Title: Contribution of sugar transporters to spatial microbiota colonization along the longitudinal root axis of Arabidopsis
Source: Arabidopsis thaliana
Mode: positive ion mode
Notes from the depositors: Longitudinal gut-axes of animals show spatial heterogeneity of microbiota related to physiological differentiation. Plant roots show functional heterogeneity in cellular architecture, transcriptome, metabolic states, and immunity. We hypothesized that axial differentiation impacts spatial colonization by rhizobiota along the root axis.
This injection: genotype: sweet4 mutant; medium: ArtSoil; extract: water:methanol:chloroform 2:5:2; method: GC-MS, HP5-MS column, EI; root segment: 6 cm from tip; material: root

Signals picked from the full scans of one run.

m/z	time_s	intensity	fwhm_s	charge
313.2	938	5.0e5	2	1
117.0	938	3.8e5	2	1
328.3	938	4.7e4	2	1
201.1	938	4.6e4	2	1
133.1	938	4.3e4	2	-
285.2	938	2.8e4	2	1
269.2	938	2.6e4	2	1
83.1	938	1.8e4	2	-
95.1	938	1.7e4	2	-
185.1	938	1.6e4	2	1
159.1	938	1.6e4	2	1
243.1	938	1.5e4	2	1
81.1	938	1.4e4	2	-
259.1	956	3.5e4	2	1
189.1	956	1.8e4	2	1
258.1	960	5.3e4	2	-
159.0	960	2.1e4	2	1
243.1	960	1.6e4	2	1
218.1	963	4.0e4	2	1
308.1	963	1.6e4	2	1
217.1	966	3.3e4	7	-
361.2	966	2.1e4	2	1
305.1	975	9.3e4	2	1
217.1	975	9.2e4	2	1
73.1	975	6.8e4	2	1
318.1	975	4.8e4	2	-
191.1	975	4.6e4	2	1
319.1	975	2.1e4	2	-
265.1	975	2.1e4	2	1
204.1	975	1.9e4	2	-
355.1	976	1.7e4	2	1
319.1	986	2.0e4	2	1
333.1	1018	1.8e4	2	1
357.2	1020	1.5e4	2	1
117.0	1023	4.7e5	2	1
132.0	1023	2.8e5	2	-
73.1	1023	2.6e5	2	1
75.0	1023	2.0e5	2	1
129.0	1023	1.9e5	2	1
145.1	1023	1.9e5	2	1
131.0	1023	7.5e4	2	-
201.1	1023	6.9e4	2	-
133.0	1023	6.0e4	2	-
69.1	1023	4.0e4	2	-
313.2	1023	3.9e4	1	1
97.1	1023	2.7e4	2	-
116.1	1023	2.7e4	2	-
83.1	1023	2.6e4	2	-
257.2	1023	2.4e4	2	1
185.1	1023	2.3e4	2	1
187.1	1023	2.3e4	2	-
95.1	1023	2.2e4	2	-
159.0	1023	2.0e4	2	1
98.1	1023	1.9e4	2	-
81.1	1023	1.9e4	2	-
71.1	1023	1.7e4	2	-
134.0	1023	1.5e4	2	-
111.1	1023	1.4e4	2	-
171.1	1023	1.4e4	2	1
341.3	1023	6.5e5	2	1
356.3	1023	8.7e4	2	1
297.3	1023	3.4e4	2	1
143.0	1023	1.7e4	2	-
202.1	1025	3.8e4	2	1
211.0	1026	1.8e4	2	1
299.1	1026	3.4e4	2	1
227.0	1026	2.5e4	2	1
315.1	1026	1.8e4	2	1
243.1	1026	1.6e4	3	-
242.1	1027	3.7e4	2	-
156.1	1027	2.3e4	2	1
183.1	1027	1.7e4	2	1
128.1	1027	1.7e4	2	-
414.2	1027	1.2e5	2	1
325.1	1027	1.7e4	1	1
333.1	1032	2.0e4	2	-
429.1	1038	1.4e4	2	1
218.1	1043	2.8e4	2	1
73.1	1075	3.6e4	3	-
299.0	1075	2.3e4	2	1
387.1	1075	1.8e4	2	1
281.0	1094	1.6e4	2	1
221.1	1094	1.5e4	2	1
217.1	1095	1.3e4	3	-
204.1	1119	2.4e4	2	1
204.1	1137	3.2e4	2	1
361.2	1137	1.8e4	1	1
73.1	1140	4.7e4	4	1
204.1	1141	1.1e5	2	1
273.1	1142	1.7e4	2	1
117.0	1142	1.6e4	3	1
217.1	1142	3.1e4	3	1
363.2	1142	1.5e4	2	-
221.1	1148	2.2e4	2	1
355.1	1148	2.7e4	2	1
281.0	1148	2.0e4	2	1
217.1	1156	1.5e4	3	-
186.1	1171	2.3e4	2	1
361.2	1198	2.3e6	2	1
217.1	1198	7.3e5	2	1
73.1	1198	5.2e5	2	1
437.2	1198	3.7e5	2	1
147.1	1198	3.5e5	2	1
271.1	1198	2.9e5	2	1
169.1	1198	2.4e5	2	1
103.1	1198	1.7e5	2	1
243.1	1198	1.6e5	2	1
451.3	1198	1.5e5	2	1
129.0	1198	1.5e5	2	1
319.1	1198	1.4e5	2	-
191.1	1198	1.2e5	2	1
204.1	1198	7.6e4	2	-
331.1	1198	6.7e4	2	1
205.1	1198	6.3e4	2	1
230.1	1198	5.9e4	2	-
221.1	1198	5.8e4	2	1
189.1	1198	5.3e4	2	1
320.2	1198	5.3e4	2	-
229.1	1198	4.5e4	2	-
257.1	1198	4.4e4	2	1
231.1	1198	4.0e4	2	-
133.0	1198	4.0e4	2	1
117.0	1198	3.8e4	2	1
157.0	1198	3.8e4	2	1
143.0	1198	2.9e4	2	1
305.1	1198	2.8e4	2	-
259.1	1198	2.7e4	2	1
155.1	1198	2.6e4	2	-
203.1	1198	2.5e4	2	-
321.2	1198	2.4e4	2	1
345.1	1198	2.2e4	2	-
215.1	1198	2.1e4	2	-
291.1	1198	2.1e4	2	-
450.3	1198	1.7e4	2	-
347.1	1198	1.6e4	2	1
247.1	1198	1.5e4	2	1
306.1	1198	1.4e4	2	-
233.1	1198	1.4e4	2	1
232.1	1198	1.4e4	2	-
355.1	1198	4.5e4	2	1
429.1	1198	3.3e4	2	1
281.0	1198	3.1e4	2	1
197.0	1199	1.4e4	1	1
239.2	1201	1.7e4	2	1
239.2	1206	2.1e4	2	1
204.1	1207	1.9e4	2	-
185.1	1235	4.4e4	1	1
191.0	1235	1.6e4	2	1
361.2	1235	3.7e4	2	1
204.1	1240	1.7e4	2	-
221.1	1244	2.8e4	2	1
355.1	1244	2.9e4	2	1
281.0	1244	2.8e4	2	1
429.1	1244	2.2e4	2	-
267.2	1267	2.3e4	1	1
267.2	1272	2.4e4	3	1
204.1	1284	8.9e4	2	1
73.1	1284	5.3e4	2	-
239.1	1284	4.5e4	2	1
217.1	1284	3.9e4	2	-
103.0	1284	1.4e4	2	1
355.1	1288	3.2e4	2	1
281.0	1288	3.2e4	2	1
221.1	1288	3.1e4	2	1
429.1	1288	2.4e4	2	1
204.1	1297	9.4e4	2	1
217.1	1297	3.4e4	3	-
73.1	1317	7.2e4	2	1
324.1	1317	5.7e4	2	1
217.1	1317	4.9e4	2	1
271.1	1317	1.8e4	1	1
129.1	1317	1.7e4	2	-
169.0	1317	1.6e4	2	1
103.0	1317	1.6e4	2	1
243.1	1317	1.6e4	2	1
361.2	1317	4.8e4	2	1
204.1	1319	6.7e4	2	1
191.0	1319	1.9e4	2	-
281.0	1329	3.7e4	3	1
221.1	1329	3.1e4	2	1
355.1	1329	3.4e4	2	1
429.1	1329	2.1e4	2	1
221.1	1373	1.8e4	2	1
355.1	1373	1.9e4	2	1
297.1	1383	2.4e4	2	1
129.0	1399	1.5e4	2	-
343.3	1399	1.4e4	2	1
69.1	1411	1.6e4	3	-
83.1	1411	3.2e4	2	1
129.1	1411	2.5e4	2	-
255.2	1411	2.5e4	2	1
394.4	1411	1.9e4	2	1
133.0	1411	1.8e4	3	-
484.4	1411	1.8e4	2	1
81.1	1411	1.4e4	2	-
73.1	1421	5.0e4	3	-
217.1	1421	3.6e4	3	-
393.2	1421	2.9e4	2	1
361.2	1421	1.7e4	2	1
321.1	1421	1.7e4	2	1
